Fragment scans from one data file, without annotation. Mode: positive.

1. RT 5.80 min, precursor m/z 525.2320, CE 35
494.2351 <135>
493.7339 <518>
493.2327 <999>
484.2390 <243>
482.2172 <442>
481.7160 <927>
459.2145 <143>
458.7132 <275>
437.1812 <292>
433.6908 <334>
433.1896 <734>
298.1761 <380>
280.1656 <196>
185.0921 <169>

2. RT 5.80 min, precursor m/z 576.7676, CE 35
569.2307 <764>
567.7615 <180>
566.2931 <213>
559.2554 <159>
558.7564 <282>
558.2597 <124>
497.7322 <108>
445.1751 <377>
444.1722 <130>
389.1854 <114>
388.1824 <895>
371.1744 <140>
370.1719 <999>
352.1613 <294>

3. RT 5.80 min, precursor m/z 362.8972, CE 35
356.8936 <266>
354.7177 <200>
354.2261 <230>
351.2241 <185>
350.8898 <250>
320.8765 <150>
315.2113 <370>
314.8733 <999>
308.8696 <188>
288.1916 <169>
269.1729 <111>
230.1441 <297>
172.0968 <827>
154.0862 <448>

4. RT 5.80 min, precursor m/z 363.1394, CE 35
353.8032 <135>
353.1356 <972>
347.1321 <70>
342.1407 <432>
341.8064 <999>
335.8029 <103>
334.1286 <150>
332.1371 <186>
331.8029 <359>
326.1169 <74>
325.1313 <157>
324.7969 <357>
318.7934 <72>
314.7934 <73>

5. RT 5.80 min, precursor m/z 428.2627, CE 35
419.7577 <373>
419.2578 <999>
419.2236 <200>
418.7654 <100>
392.2391 <97>
391.7357 <224>
355.7246 <88>
355.2337 <83>
342.7179 <86>
342.2021 <304>
334.2038 <123>
197.1284 <159>
172.0967 <176>
154.0862 <243>

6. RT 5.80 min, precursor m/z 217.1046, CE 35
208.0140 <228>
200.1277 <73>
199.9876 <113>
199.0958 <53>
198.1122 <122>
194.9823 <220>
193.8805 <84>
190.0027 <68>
189.1021 <111>
176.9715 <999>
176.9270 <65>
155.0695 <84>
84.0798 <40>
80.9470 <50>

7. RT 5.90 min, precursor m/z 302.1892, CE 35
294.1868 <39>
293.6854 <232>
293.1838 <999>
278.8725 <27>
238.1655 <43>
230.1539 <127>
229.1602 <25>
172.0967 <20>
171.1126 <44>

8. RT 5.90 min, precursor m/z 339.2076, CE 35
331.2049 <53>
330.7037 <274>
330.2021 <999>
299.1601 <21>
275.1838 <66>
267.1722 <120>
266.1785 <41>
189.1234 <37>
172.0967 <43>
171.1127 <76>
166.1073 <36>
154.0863 <20>

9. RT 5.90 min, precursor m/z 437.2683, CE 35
428.7628 <244>
428.2628 <611>
392.2379 <103>
391.7364 <301>
373.2444 <58>
365.2324 <87>
364.7309 <231>
364.2394 <76>
343.2075 <242>
342.2022 <999>
197.1285 <80>
172.0968 <91>
171.1127 <70>
154.0862 <152>

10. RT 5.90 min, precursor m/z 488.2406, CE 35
479.7342 <176>
479.2349 <362>
446.2434 <134>
445.2406 <689>
445.2105 <116>
444.2086 <779>
415.2063 <158>
395.1901 <188>
318.1851 <139>
317.1818 <999>
315.1660 <222>
218.1134 <766>
201.0869 <83>
147.0764 <291>

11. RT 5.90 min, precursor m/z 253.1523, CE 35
237.1345 <301>
237.0756 <440>
236.0913 <110>
235.2054 <201>
235.1432 <108>
235.0461 <162>
230.0107 <614>
212.0004 <329>
209.0005 <222>
208.0967 <154>
195.1126 <999>
194.1286 <607>
114.0660 <106>
104.1070 <119>

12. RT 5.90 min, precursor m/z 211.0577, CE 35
194.0929 <284>
194.0809 <251>
193.1092 <440>
193.0970 <450>
193.0857 <999>
192.1018 <539>
188.0227 <323>
186.9648 <293>
183.1490 <412>
182.0968 <236>
180.0807 <274>
167.0677 <240>
134.0961 <744>
70.0647 <525>

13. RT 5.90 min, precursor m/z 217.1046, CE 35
211.8909 <82>
208.0138 <479>
200.1279 <62>
199.0865 <50>
198.1121 <95>
194.9822 <999>
194.9380 <66>
193.8804 <45>
189.1017 <160>
176.9715 <447>
173.0806 <37>
155.0700 <45>
126.0906 <59>

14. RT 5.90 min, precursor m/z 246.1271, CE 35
219.0902 <47>
214.1548 <194>
204.9663 <27>
200.1209 <32>
173.0375 <481>
149.0457 <21>
148.0421 <999>
131.0632 <27>
116.0700 <84>
106.0678 <152>
104.0522 <40>
102.0365 <500>
99.0909 <31>
74.0956 <90>

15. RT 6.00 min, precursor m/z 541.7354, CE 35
532.7295 <528>
524.7191 <446>
524.2192 <999>
523.7245 <747>
515.2130 <191>
470.2241 <366>
466.1929 <281>
450.1904 <184>
412.6934 <141>
352.1498 <182>
342.1292 <210>
334.1395 <116>
223.1074 <600>
166.0859 <161>

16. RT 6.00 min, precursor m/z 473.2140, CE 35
465.2093 <57>
464.7092 <339>
464.2081 <919>
440.1964 <37>
439.1933 <205>
420.2018 <169>
383.1751 <142>
382.6803 <26>
382.1719 <999>
354.1764 <61>
312.1374 <54>
311.1344 <466>
283.1394 <125>
264.1007 <186>

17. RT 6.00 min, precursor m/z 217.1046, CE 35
200.1279 <617>
200.0915 <276>
200.0709 <194>
199.1158 <137>
199.0865 <332>
198.1488 <113>
198.1123 <999>
198.0912 <111>
194.9739 <119>
176.9718 <155>
170.1176 <125>
155.0707 <147>
154.0685 <325>
126.0913 <380>

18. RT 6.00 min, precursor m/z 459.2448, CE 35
441.3207 <29>
441.2345 <26>
230.1581 <76>
229.1545 <999>

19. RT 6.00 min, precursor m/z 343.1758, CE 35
334.6720 <91>
334.1705 <374>
324.1917 <35>
321.6545 <34>
306.2027 <32>
306.1576 <32>
280.1545 <37>
279.1521 <999>
270.1469 <80>
258.1327 <32>
249.1175 <144>
215.1390 <66>
172.0968 <38>
154.0863 <123>

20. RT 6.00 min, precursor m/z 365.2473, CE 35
357.2446 <56>
356.7431 <342>
356.2417 <999>
335.2221 <75>
334.7206 <234>
271.1886 <67>
172.0968 <55>
171.1127 <36>
154.0862 <41>

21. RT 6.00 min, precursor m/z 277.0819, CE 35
277.0818 <23>
269.0695 <74>
268.0767 <296>
260.0651 <26>
254.0792 <38>
233.0762 <37>
232.0843 <999>
220.0700 <40>
219.0764 <179>
210.0711 <78>

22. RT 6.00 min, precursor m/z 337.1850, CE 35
329.1726 <213>
328.6709 <999>
328.1797 <458>
319.6660 <293>
315.1748 <298>
314.6730 <969>
314.1821 <678>
309.1555 <418>
295.0612 <113>
293.1609 <216>
238.0821 <215>
215.1025 <193>
187.1076 <365>
169.0970 <140>

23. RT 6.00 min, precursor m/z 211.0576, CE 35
195.1043 <255>
194.0930 <399>
193.0971 <482>
193.0857 <739>
192.1017 <418>
192.0653 <528>
186.9644 <260>
184.1120 <975>
183.1488 <282>
182.0965 <479>
180.0807 <367>
164.0704 <498>
134.0963 <999>
70.0651 <583>

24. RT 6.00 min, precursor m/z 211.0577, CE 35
194.1175 <429>
194.0927 <387>
194.0811 <356>
193.1334 <363>
193.1223 <441>
193.0972 <458>
193.0858 <533>
192.1018 <420>
184.1122 <266>
183.1492 <999>
166.1227 <289>
134.0965 <604>
86.0965 <353>
70.0653 <916>

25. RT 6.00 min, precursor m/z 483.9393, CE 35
472.9268 <142>
472.2599 <795>
466.9238 <256>
466.2563 <707>
465.8055 <140>
457.2685 <90>
455.2619 <538>
454.9280 <765>
296.1343 <316>
278.1232 <110>
226.1003 <92>
225.0969 <999>
208.0702 <166>
195.0862 <104>

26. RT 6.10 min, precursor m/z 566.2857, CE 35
558.2737 <194>
557.7736 <489>
557.2798 <281>
509.2734 <483>
508.7718 <999>
503.2823 <278>
500.2457 <441>
493.7518 <349>
493.2506 <741>
484.7468 <212>
484.2454 <423>
435.1508 <201>
404.2139 <290>
258.1083 <406>

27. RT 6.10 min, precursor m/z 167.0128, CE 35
167.0127 <66>
162.0073 <242>
149.0596 <25>
148.1120 <96>
143.9967 <999>
143.9669 <36>
142.9668 <238>
125.9861 <880>
125.9640 <31>
121.0839 <54>
120.0806 <467>
102.9700 <60>
84.9594 <645>

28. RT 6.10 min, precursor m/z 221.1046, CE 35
212.0994 <999>
211.0806 <37>
203.0942 <74>
190.0863 <175>

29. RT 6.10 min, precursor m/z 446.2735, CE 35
437.2681 <33>
367.2338 <96>
361.7311 <52>
361.2298 <318>
360.7289 <999>
315.6985 <73>
315.1970 <264>
275.1841 <32>
264.1635 <78>
263.1601 <790>
246.1336 <39>
173.1002 <31>
172.0968 <433>
154.0863 <146>

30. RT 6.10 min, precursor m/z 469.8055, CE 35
461.8069 <78>
461.2987 <564>
460.8002 <999>
439.2787 <145>
402.2711 <62>
385.2437 <145>
384.2603 <85>
375.7471 <141>
354.2261 <72>
342.2020 <116>
215.1390 <89>
172.0968 <66>
171.1128 <77>
154.0862 <97>

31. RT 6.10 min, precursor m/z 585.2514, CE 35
576.7449 <516>
576.2456 <999>
567.7360 <285>
567.2398 <215>
502.7117 <236>
494.2011 <121>
493.7060 <123>
488.1424 <390>
477.2138 <129>
447.1717 <223>
346.1242 <216>
223.1076 <285>
217.0818 <514>
189.0869 <170>

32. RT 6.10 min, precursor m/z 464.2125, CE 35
454.6997 <189>
454.1983 <482>
452.8737 <210>
452.5394 <696>
452.2053 <979>
390.1788 <139>
389.6774 <454>
381.1789 <335>
380.6761 <999>
375.6800 <169>
371.6677 <213>
316.1429 <92>
307.1387 <154>
298.1366 <84>

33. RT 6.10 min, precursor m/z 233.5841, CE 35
229.0838 <96>
225.0707 <223>
220.0786 <999>
216.1594 <39>
216.1229 <57>
215.9715 <177>
215.1402 <33>
211.0733 <504>
210.9504 <32>
204.0082 <33>
193.0732 <47>
184.0680 <195>
183.1127 <41>
84.0446 <95>

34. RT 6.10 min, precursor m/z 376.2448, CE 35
370.2410 <208>
367.2329 <72>
366.2497 <44>
364.8955 <108>
364.2384 <46>
363.2317 <52>
328.2212 <74>
327.8868 <129>
313.8735 <159>
278.1786 <999>
269.1735 <80>
189.1234 <107>
172.0969 <519>
154.0863 <254>

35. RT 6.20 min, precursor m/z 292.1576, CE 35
276.0898 <102>
274.0917 <187>
269.9693 <127>
256.0490 <109>
238.0384 <192>
233.0839 <999>
230.1384 <438>
185.0804 <510>
160.0600 <98>
145.0491 <244>
132.0836 <140>
130.0856 <178>
89.0413 <894>
85.0277 <166>

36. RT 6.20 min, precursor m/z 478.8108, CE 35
470.8000 <336>
470.3003 <963>
469.8056 <999>
461.2948 <101>
460.8004 <95>
448.2841 <133>
402.2708 <123>
393.2660 <81>
385.2456 <267>
384.7526 <368>
342.2022 <153>
172.0968 <109>
171.1128 <84>
154.0862 <113>

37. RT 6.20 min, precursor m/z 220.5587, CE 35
218.0560 <83>
209.0506 <999>
203.0540 <92>
202.0864 <52>
200.0452 <159>
197.9957 <355>
196.9756 <82>
193.0018 <46>
192.0621 <122>
175.0864 <87>
174.1275 <48>
165.0544 <63>
133.0858 <113>
84.9596 <65>

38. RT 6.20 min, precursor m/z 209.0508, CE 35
209.0507 <999>
200.0453 <151>
192.1017 <15>
191.0815 <16>
190.0862 <24>
186.9645 <24>
186.0366 <21>
184.9691 <26>
182.0964 <32>
181.0968 <48>
163.0614 <35>
162.0913 <37>
137.0822 <43>
109.0759 <17>

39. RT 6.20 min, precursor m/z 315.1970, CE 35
307.1957 <36>
306.6938 <229>
306.1917 <999>
297.1863 <64>
245.1495 <34>
243.1617 <211>
234.1566 <31>
221.1390 <98>
173.1002 <50>
172.0968 <663>
154.0863 <228>

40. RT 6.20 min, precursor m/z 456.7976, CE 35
448.7864 <306>
448.2867 <942>
447.7924 <999>
439.2795 <83>
392.7737 <127>
384.7619 <92>
384.2603 <280>
383.7687 <89>
363.2411 <111>
362.7393 <325>
299.2075 <135>
172.0968 <132>
171.1128 <263>
154.0862 <96>

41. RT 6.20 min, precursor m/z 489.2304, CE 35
481.2272 <79>
480.7259 <426>
480.2248 <999>
472.2516 <98>
471.2191 <56>
423.2126 <183>
422.7113 <459>
413.7062 <60>
408.7139 <53>
371.2037 <66>
350.1192 <364>
332.1087 <186>
235.0924 <106>
217.0818 <130>

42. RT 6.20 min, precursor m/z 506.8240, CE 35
498.3207 <435>
497.8209 <999>
497.6766 <535>
497.3267 <746>
476.3064 <601>
426.1561 <210>
425.6542 <728>
425.1511 <514>
399.7577 <468>
385.2445 <658>
354.2259 <337>
306.2023 <721>
215.1390 <553>
154.0862 <199>

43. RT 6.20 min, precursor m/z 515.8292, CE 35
507.3214 <646>
506.8238 <999>
501.3395 <286>
494.2973 <249>
476.3074 <249>
433.2650 <217>
428.2865 <516>
421.7708 <264>
385.2443 <391>
359.2285 <445>
342.2020 <462>
306.2022 <307>
215.1389 <476>
154.0861 <231>

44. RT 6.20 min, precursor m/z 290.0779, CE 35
279.0198 <82>
271.2415 <81>
271.1293 <92>
268.0091 <73>
267.0571 <343>
262.9271 <83>
262.0398 <178>
249.0466 <232>
247.0158 <218>
244.0290 <189>
243.0793 <72>
181.0719 <999>
168.1019 <218>
161.0185 <510>

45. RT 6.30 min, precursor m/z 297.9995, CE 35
297.9993 <999>
279.9885 <26>
279.2319 <15>
268.0966 <7>

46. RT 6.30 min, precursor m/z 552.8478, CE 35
544.3437 <210>
543.8423 <434>
513.3112 <243>
512.3080 <999>
503.3270 <121>
502.3237 <541>
476.3079 <546>
458.7896 <155>
433.2656 <564>
385.2446 <648>
342.2022 <658>
306.2024 <425>
215.1390 <380>
197.1285 <129>

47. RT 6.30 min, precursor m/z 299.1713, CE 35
290.1658 <800>
283.1750 <412>
281.2473 <204>
281.1617 <138>
281.1281 <159>
280.2629 <166>
276.1683 <477>
271.1436 <249>
256.9632 <152>
226.1101 <637>
225.0981 <331>
203.1390 <149>
161.0183 <275>
90.0548 <999>

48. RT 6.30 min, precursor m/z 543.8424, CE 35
535.8389 <107>
535.3385 <460>
534.8376 <999>
534.3456 <232>
513.3161 <115>
477.3106 <130>
476.3077 <676>
458.2975 <139>
416.2588 <88>
415.2550 <511>
386.2477 <158>
385.2443 <817>
367.2338 <130>
342.2021 <123>

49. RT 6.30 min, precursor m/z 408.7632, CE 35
400.2563 <370>
399.7578 <999>
390.2201 <136>
344.7391 <130>
341.7102 <76>
336.2258 <260>
335.7341 <95>
314.7049 <266>
299.1599 <102>
251.1735 <141>
189.1234 <66>
172.0969 <198>
171.1128 <321>
154.0863 <104>

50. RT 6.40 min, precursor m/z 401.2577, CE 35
394.9199 <66>
393.2563 <63>
392.7537 <349>
392.2523 <999>
383.3304 <131>
365.3203 <57>
342.2022 <163>
337.2342 <80>
329.2219 <269>
328.7204 <757>
215.1390 <54>
172.0969 <85>
171.1125 <72>
154.0863 <62>

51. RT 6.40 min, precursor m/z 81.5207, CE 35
79.0179 <999>
70.0126 <211>
56.9648 <229>

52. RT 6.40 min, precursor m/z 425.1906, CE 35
416.6863 <67>
416.1848 <281>
408.1822 <73>
407.6810 <408>
407.1796 <999>
402.6891 <36>
402.1873 <96>
398.1748 <42>
352.1611 <68>
267.1334 <141>
187.1071 <41>
167.0889 <40>
166.0855 <563>
120.0800 <36>

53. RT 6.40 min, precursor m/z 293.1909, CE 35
249.0419 <23>
206.1461 <33>
202.1072 <125>
193.1383 <999>
123.1166 <80>
102.0911 <50>

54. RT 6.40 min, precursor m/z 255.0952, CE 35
239.1488 <88>
195.0821 <44>
194.0786 <999>
150.0888 <49>
111.0804 <21>
84.0056 <46>

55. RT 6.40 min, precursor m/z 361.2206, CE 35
353.2180 <59>
352.7165 <336>
352.2151 <999>
322.1905 <27>
321.6887 <87>
315.1968 <30>
263.1601 <84>
246.1335 <26>
185.0709 <21>
172.0968 <185>
154.0862 <73>

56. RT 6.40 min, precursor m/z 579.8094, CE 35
571.3044 <160>
570.8039 <264>
555.3613 <196>
544.7921 <84>
544.2908 <147>
479.2661 <120>
478.7649 <528>
478.2643 <999>
470.2739 <139>
448.1674 <102>
411.7452 <123>
399.2351 <131>
341.1092 <103>
319.1249 <91>

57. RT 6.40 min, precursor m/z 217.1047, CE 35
212.9844 <31>
200.1281 <188>
200.0917 <49>
199.1078 <45>
199.0793 <163>
198.1123 <274>
198.0760 <999>
194.9736 <40>
189.1022 <45>
176.9719 <69>
170.1176 <33>
155.0702 <31>
144.0807 <31>
126.0914 <110>

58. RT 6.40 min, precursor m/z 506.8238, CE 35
498.3174 <592>
497.8186 <999>
476.3055 <388>
433.2650 <235>
421.2787 <255>
416.2382 <505>
415.2545 <235>
399.7577 <205>
385.2445 <557>
342.2021 <592>
306.2024 <513>
215.1388 <479>
172.0967 <169>
154.0861 <253>

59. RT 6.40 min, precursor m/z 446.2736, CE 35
438.2707 <83>
437.7694 <350>
437.2681 <999>
428.2632 <62>
415.7467 <79>
373.7362 <86>
361.2295 <67>
360.7285 <234>
342.2021 <106>
315.1968 <62>
263.1599 <186>
215.1386 <66>
172.0967 <229>
154.0862 <108>

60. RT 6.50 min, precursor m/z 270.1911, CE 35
247.8705 <52>
243.1126 <21>
240.1522 <71>
239.1488 <999>
157.1334 <26>

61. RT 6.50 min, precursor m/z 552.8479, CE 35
544.3426 <143>
543.8417 <271>
476.3073 <145>
467.3021 <114>
458.2972 <193>
445.7813 <214>
434.2678 <175>
433.2654 <969>
400.2491 <115>
385.2441 <174>
343.2055 <141>
342.2021 <999>
306.2021 <629>
215.1388 <423>

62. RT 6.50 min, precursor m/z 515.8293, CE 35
507.3194 <440>
506.8247 <481>
486.9850 <162>
430.7854 <378>
430.2840 <999>
421.7708 <291>
408.7625 <207>
385.2450 <321>
384.7525 <350>
306.2022 <431>
263.1601 <389>
215.1390 <386>
172.0967 <217>
154.0863 <179>

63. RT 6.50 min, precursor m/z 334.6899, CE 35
326.1859 <102>
326.0813 <72>
325.6845 <549>
312.1884 <159>
311.8556 <128>
311.6870 <633>
296.1351 <161>
290.1658 <491>
281.1606 <95>
276.1684 <999>
260.1600 <111>
203.1386 <219>
171.1124 <106>
143.1173 <69>

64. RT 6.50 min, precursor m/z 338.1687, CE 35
321.1421 <27>
211.1248 <20>
211.1056 <23>
210.1213 <999>

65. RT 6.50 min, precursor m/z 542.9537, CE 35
532.2680 <348>
531.9375 <390>
531.6039 <527>
531.2642 <999>
492.7574 <315>
492.2558 <630>
483.7430 <203>
428.7278 <167>
428.2264 <358>
417.2196 <179>
414.2291 <189>
377.7007 <155>
371.6844 <327>
319.1391 <183>

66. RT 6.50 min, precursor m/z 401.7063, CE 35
393.2011 <183>
392.7008 <838>
384.6888 <331>
384.1876 <999>
383.6956 <300>
383.3309 <128>
370.1898 <90>
361.6866 <104>
361.1848 <311>
327.1541 <141>
326.1345 <105>
303.1661 <57>
298.1396 <80>
132.1017 <87>

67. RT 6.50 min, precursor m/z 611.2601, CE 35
602.7499 <513>
602.2544 <553>
562.2263 <247>
561.7251 <534>
553.7500 <315>
553.2207 <446>
552.7198 <999>
539.2235 <265>
538.7224 <489>
496.7336 <210>
496.2325 <490>
438.7191 <193>
369.1871 <160>
346.0870 <338>

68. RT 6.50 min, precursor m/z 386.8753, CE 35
375.2024 <313>
374.8681 <527>
368.3392 <280>
368.2183 <299>
357.1925 <307>
356.7308 <301>
356.2291 <660>
345.1765 <685>
319.1246 <386>
292.6832 <332>
292.1816 <999>
270.1925 <229>
147.0764 <744>
129.1023 <356>

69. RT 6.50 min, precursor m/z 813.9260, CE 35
805.9134 <388>
805.4127 <999>
804.9212 <145>
797.4011 <445>
796.9020 <716>
796.4076 <316>
772.4050 <393>
742.3608 <167>
741.3905 <212>
740.8911 <256>
654.8584 <237>
644.3456 <321>
531.2613 <213>
319.1372 <150>

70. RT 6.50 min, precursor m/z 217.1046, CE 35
200.1280 <626>
200.0913 <164>
199.0711 <674>
198.1488 <578>
198.1123 <881>
198.0758 <138>
198.0587 <176>
194.9738 <330>
189.1023 <112>
181.0607 <999>
176.9719 <390>
170.1175 <135>
144.0807 <269>
126.0913 <302>

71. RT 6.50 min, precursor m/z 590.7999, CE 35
582.7866 <455>
582.2890 <787>
581.7937 <589>
573.3992 <179>
555.7825 <234>
555.2814 <474>
489.7559 <434>
489.2544 <999>
476.2615 <146>
399.2345 <202>
341.1065 <579>
323.0958 <109>
295.1007 <122>
226.0797 <600>

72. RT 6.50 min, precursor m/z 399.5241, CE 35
390.6636 <320>
381.2242 <999>
376.1794 <401>
375.8451 <796>
375.7041 <158>
375.2026 <391>
371.2401 <533>
370.1755 <159>
369.8416 <257>
364.6518 <213>
364.1501 <636>
357.0715 <417>
354.2016 <287>
270.1924 <895>

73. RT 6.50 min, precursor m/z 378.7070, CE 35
370.4542 <57>
370.2033 <255>
369.9520 <475>
369.7015 <662>
368.1570 <97>
365.7038 <130>
365.4492 <216>
365.1990 <216>
361.1392 <999>
350.1467 <50>
319.1291 <102>
287.2368 <164>
269.2262 <64>
266.9588 <45>

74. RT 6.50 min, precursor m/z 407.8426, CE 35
399.2049 <692>
398.9542 <999>
396.1648 <360>
395.8352 <297>
394.9475 <283>
394.6980 <296>
391.9551 <298>
382.6788 <391>
382.1781 <895>
373.1722 <327>
346.0878 <305>
317.6558 <343>
231.0602 <592>
185.0545 <396>

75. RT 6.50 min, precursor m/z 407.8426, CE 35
396.1649 <274>
395.8350 <191>
395.1558 <92>
383.1802 <82>
382.6788 <367>
382.1781 <999>
373.6739 <114>
373.1723 <350>
346.0878 <312>
318.1573 <129>
317.6561 <383>
231.0607 <646>
203.0657 <291>
185.0550 <438>

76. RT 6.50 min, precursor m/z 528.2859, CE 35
516.7910 <297>
516.6110 <661>
516.2839 <999>
508.6033 <295>
508.2690 <737>
507.9350 <930>
504.9408 <550>
504.6065 <858>
470.9239 <366>
465.2544 <438>
464.9203 <470>
427.9097 <405>
365.7083 <308>
187.1076 <472>

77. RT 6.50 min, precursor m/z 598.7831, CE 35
590.7784 <114>
590.2778 <533>
589.7768 <999>
581.2682 <79>
580.7716 <104>
563.2641 <43>
554.7585 <44>
554.2599 <53>
497.7387 <90>
497.2370 <187>
488.2309 <67>
448.2376 <62>
375.2028 <51>
357.0715 <84>

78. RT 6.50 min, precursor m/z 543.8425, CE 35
535.8379 <155>
535.3382 <518>
534.8373 <999>
534.3449 <126>
532.3347 <176>
513.3157 <128>
498.3105 <231>
458.7957 <116>
458.2974 <404>
436.7760 <103>
433.2658 <131>
367.2330 <144>
342.2021 <209>
215.1391 <222>

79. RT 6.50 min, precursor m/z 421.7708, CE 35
413.7689 <74>
413.2667 <400>
412.7654 <999>
391.2435 <51>
385.2441 <112>
376.1162 <107>
367.2335 <67>
349.7351 <59>
349.2337 <156>
342.2020 <112>
327.7119 <46>
215.1390 <96>
172.0967 <61>
154.0862 <85>

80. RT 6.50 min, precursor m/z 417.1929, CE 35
408.4429 <100>
408.1887 <230>
400.1935 <71>
389.1835 <80>
388.6817 <219>
369.1588 <144>
368.1558 <944>
367.1607 <199>
340.6567 <331>
340.1551 <999>
252.1332 <207>
156.0754 <69>
155.0800 <925>
127.0850 <659>

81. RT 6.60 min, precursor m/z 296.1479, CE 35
287.1424 <336>
277.2162 <31>
273.1451 <33>
264.1061 <32>
263.1025 <275>
245.0920 <20>
239.1360 <39>
236.1112 <111>
235.1076 <999>
217.0970 <33>
174.0955 <41>
173.0919 <648>
120.0805 <22>

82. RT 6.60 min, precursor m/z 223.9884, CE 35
207.1125 <22>
206.1173 <39>
206.0808 <34>
205.1584 <32>
205.1221 <22>
201.9719 <49>
201.9558 <23>
201.0064 <25>
200.9722 <999>
199.9965 <58>
195.1227 <24>
182.9615 <399>
178.0859 <22>
114.0657 <31>

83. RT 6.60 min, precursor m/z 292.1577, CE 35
249.0419 <119>
248.0340 <111>
238.8883 <35>
234.0874 <56>
233.0840 <999>
230.1385 <59>
187.0864 <39>
163.0786 <55>
149.0630 <69>
133.0317 <47>
131.0525 <222>
130.0862 <36>
103.0576 <733>
85.0285 <61>

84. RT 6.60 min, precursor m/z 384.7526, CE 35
376.7505 <68>
376.2480 <376>
375.7475 <999>
367.3359 <52>
367.2326 <48>
366.2498 <62>
354.7275 <100>
354.2260 <296>
291.1959 <39>
290.6943 <124>
172.0968 <48>
171.1127 <25>
154.0862 <50>

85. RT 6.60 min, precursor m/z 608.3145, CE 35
599.8091 <75>
599.3085 <151>
582.2923 <46>
581.7910 <90>
572.7951 <51>
568.2710 <50>
563.7897 <62>
494.2715 <76>
493.7701 <431>
493.2688 <999>
484.2638 <53>
481.2400 <153>
434.2242 <91>
368.1563 <192>

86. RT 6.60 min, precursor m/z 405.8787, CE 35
394.2057 <680>
393.8715 <999>
392.2070 <153>
391.7056 <369>
387.8680 <190>
383.2018 <203>
382.7003 <483>
378.2096 <228>
377.7081 <595>
374.1967 <130>
373.6950 <311>
368.7029 <154>
333.1532 <135>
274.1578 <188>

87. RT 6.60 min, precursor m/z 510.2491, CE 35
493.5702 <52>
493.2353 <162>
492.9013 <413>
492.5672 <574>
483.2355 <30>
450.2210 <43>
449.8870 <128>
425.8739 <41>
417.2284 <183>
416.2250 <999>
382.1900 <26>
319.1720 <71>
282.1503 <115>
209.1175 <24>

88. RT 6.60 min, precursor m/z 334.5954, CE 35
327.0839 <41>
326.0818 <999>
317.0766 <58>
299.1041 <22>
290.0895 <80>

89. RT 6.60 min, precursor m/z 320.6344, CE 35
303.1147 <24>
296.8631 <50>
277.0787 <115>
272.1019 <24>
271.0998 <999>
264.0920 <113>
245.1281 <101>
217.1335 <23>
185.1282 <31>
157.1333 <24>

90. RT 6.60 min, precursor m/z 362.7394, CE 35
354.7269 <254>
354.2256 <740>
354.1341 <84>
353.7339 <999>
344.1395 <75>
342.2028 <77>
299.7094 <272>
299.2075 <786>
290.2026 <106>
269.1728 <167>
172.0969 <166>
171.1127 <573>
154.0862 <169>
153.1022 <75>

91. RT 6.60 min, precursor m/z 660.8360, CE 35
651.8297 <145>
643.8265 <110>
643.3257 <551>
642.8245 <999>
634.8217 <87>
634.3206 <344>
633.8193 <550>
624.8142 <64>
619.3154 <176>
618.8139 <266>
601.3152 <231>
600.8139 <427>
580.3104 <260>
579.8088 <506>
